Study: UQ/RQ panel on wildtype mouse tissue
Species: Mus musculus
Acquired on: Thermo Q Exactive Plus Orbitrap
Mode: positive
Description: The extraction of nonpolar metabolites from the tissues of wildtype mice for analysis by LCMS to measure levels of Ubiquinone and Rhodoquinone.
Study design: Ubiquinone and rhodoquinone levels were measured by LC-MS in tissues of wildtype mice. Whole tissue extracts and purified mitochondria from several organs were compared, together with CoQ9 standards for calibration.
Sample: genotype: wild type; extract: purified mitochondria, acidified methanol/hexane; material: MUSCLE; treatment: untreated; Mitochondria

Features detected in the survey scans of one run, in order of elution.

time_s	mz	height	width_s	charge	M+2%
307	705.510	1.6e4	14	-	-
307	673.519	1.5e4	5	-	-
307	948.765	1.3e4	3	-	-
308	606.621	3.1e4	4	-	-
308	722.669	2.9e4	6	-	-
308	713.580	2.4e4	4	-	-
308	889.665	2.3e4	4	-	-
308	635.564	2.1e4	2	-	-
308	751.705	1.5e4	10	-	-
308	767.533	1.5e4	6	-	-
308	601.578	1.3e4	6	-	-
308	669.539	4.9e4	6	-	-
308	757.681	2.9e4	5	1	-
308	749.541	2.7e4	5	-	-
308	752.702	2.2e4	18	-	-
308	901.701	1.8e4	6	-	-
308	816.675	1.5e4	4	-	-
308	876.780	1.5e4	6	-	-
308	800.684	1.4e4	5	-	-
308	935.920	1.3e4	2	-	-
309	688.647	4.3e4	4	1	-
309	915.698	4.2e4	13	1	-
309	670.526	2.7e4	6	-	-
309	644.602	2.4e4	7	-	-
310	884.719	3.4e4	5	-	-
310	836.740	3.2e4	15	1	-
310	935.694	3.2e4	8	-	-
310	743.643	2.4e4	6	-	-
310	643.609	2.2e4	8	-	-
310	781.416	2.2e4	4	1	-
310	776.461	2.1e4	3	-	-
310	942.236	2.1e4	7	-	-
310	753.516	2.1e4	12	-	-
310	966.783	2.0e4	10	-	-
310	601.467	1.8e4	6	-	-
310	954.767	1.7e4	7	-	-
310	964.776	1.6e4	5	-	-
310	959.741	1.5e4	6	-	-
310	648.465	1.4e4	5	-	-
310	629.590	1.4e4	4	-	-
